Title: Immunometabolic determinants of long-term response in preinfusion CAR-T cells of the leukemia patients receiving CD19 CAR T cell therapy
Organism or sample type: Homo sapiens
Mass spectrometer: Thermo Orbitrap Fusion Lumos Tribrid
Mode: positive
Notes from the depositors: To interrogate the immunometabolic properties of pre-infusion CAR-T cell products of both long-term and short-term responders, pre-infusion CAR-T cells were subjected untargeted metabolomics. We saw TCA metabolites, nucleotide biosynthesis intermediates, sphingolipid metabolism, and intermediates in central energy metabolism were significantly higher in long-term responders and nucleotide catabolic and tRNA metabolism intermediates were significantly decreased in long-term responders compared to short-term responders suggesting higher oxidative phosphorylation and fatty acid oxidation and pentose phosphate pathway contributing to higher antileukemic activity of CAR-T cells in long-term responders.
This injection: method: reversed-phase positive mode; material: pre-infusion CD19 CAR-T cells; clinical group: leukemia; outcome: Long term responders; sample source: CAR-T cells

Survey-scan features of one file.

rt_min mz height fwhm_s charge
11.75 527.4033 3.8e5 4 2
11.78 813.0819 2.3e5 3 -
11.78 505.3901 4.2e5 4 2
11.79 811.1066 1.3e6 11 1
11.79 919.7052 1.6e5 4 2
11.80 483.3768 2.4e5 4 -
11.80 428.1091 2.2e5 8 -
11.82 343.1315 9.8e5 8 -
11.82 277.9221 2.3e5 11 -
11.83 355.1528 3.0e5 3 -
11.83 147.1128 2.5e5 50 -
11.83 963.7316 1.9e5 7 -
11.83 175.0155 1.7e5 12 -
11.83 475.2974 1.7e5 14 -
11.83 226.0122 1.6e5 11 -
11.84 123.0802 5.1e5 17 -
11.84 566.5703 4.3e5 9 -
11.84 941.7183 2.0e5 4 -
11.84 632.6342 2.0e5 9 -
11.84 908.7872 1.8e5 9 -
11.84 916.7997 1.7e5 6 -
11.84 864.7645 1.7e5 14 1
11.85 904.6935 3.2e5 4 1
11.85 192.9445 1.7e5 10 -
11.86 512.4680 1.1e6 3 1
11.86 486.4523 5.3e5 4 -
11.86 284.2405 2.9e5 4 -
11.87 536.1658 1.1e6 21 -
11.87 610.1846 6.6e5 18 -
11.87 123.0804 4.1e5 8 -
11.87 538.1642 2.8e5 23 -
11.87 926.8170 2.2e5 7 -
11.87 344.1349 2.2e5 7 -
11.88 575.5038 1.4e6 7 1
11.88 872.7705 1.3e6 8 1
11.88 601.5196 1.1e6 11 1
11.88 565.5671 1.0e6 13 -
11.88 604.5385 8.4e5 11 -
11.88 551.5038 6.9e5 8 1
11.88 910.8066 6.7e5 15 1
11.88 890.7804 5.9e5 9 1
11.88 857.7607 4.3e5 8 -
11.88 617.5140 3.5e5 8 1
11.88 721.5940 3.3e5 11 -
11.88 862.7863 3.2e5 6 1
11.88 820.7389 3.1e5 9 -
11.88 591.4987 2.9e5 9 -
11.88 520.5090 2.9e5 7 -
11.88 918.8110 2.8e5 11 1
11.88 399.1787 2.1e5 2 -
11.88 282.2792 2.1e5 10 -
11.88 335.8808 1.7e5 6 -
11.88 523.4725 1.7e5 12 -
11.88 339.2895 1.7e5 9 -
11.88 573.4882 1.6e5 10 -
11.89 900.8013 1.5e6 8 1
11.89 616.4787 1.4e6 13 1
11.89 846.7548 9.6e5 8 1
11.89 113.0708 8.7e5 4 -
11.89 892.7954 7.4e5 12 1
11.89 822.7546 7.1e5 8 1
11.89 752.5596 4.9e5 10 -
11.89 860.6670 4.7e5 4 1
11.89 549.4883 4.2e5 10 1
11.89 736.5425 3.6e5 10 1
11.89 610.6243 3.5e5 7 -
11.89 867.5443 3.4e5 6 -
11.89 898.7864 2.9e5 8 1
11.89 938.8387 2.3e5 10 -
11.89 928.7717 2.3e5 6 -
11.89 866.7797 2.0e5 10 -
11.89 751.5458 2.0e5 5 -
11.89 798.6372 1.9e5 13 -
11.89 942.2205 1.8e5 9 -
11.89 455.3291 1.8e5 14 -
11.89 762.5057 1.7e5 8 -
11.90 107.9667 7.5e5 14 -
11.90 747.5730 4.1e5 13 -
11.90 936.8227 2.4e5 11 1
11.90 619.5295 2.1e5 15 1
11.91 792.5522 5.5e5 8 1
11.91 611.1852 3.6e5 15 -
11.91 625.5190 2.8e5 9 1
11.91 442.1249 2.6e5 5 -
11.91 152.0473 2.6e5 14 -
11.91 795.6090 1.9e5 11 -
11.91 599.5038 1.8e5 11 -
11.91 421.2230 1.8e5 2 -
11.91 705.5267 1.6e5 10 -
11.91 175.9543 1.6e5 8 -
11.92 766.5377 1.5e6 10 1
11.92 814.6319 1.5e6 11 1
11.92 768.5522 1.3e6 10 1
11.92 785.6536 1.1e6 10 1
11.92 811.6689 1.0e6 11 -
11.92 763.5969 9.9e5 10 1
11.92 766.5748 9.2e5 11 -
11.92 759.6378 8.8e5 10 -
11.92 744.5543 8.2e5 10 1
11.92 787.6685 7.8e5 11 1
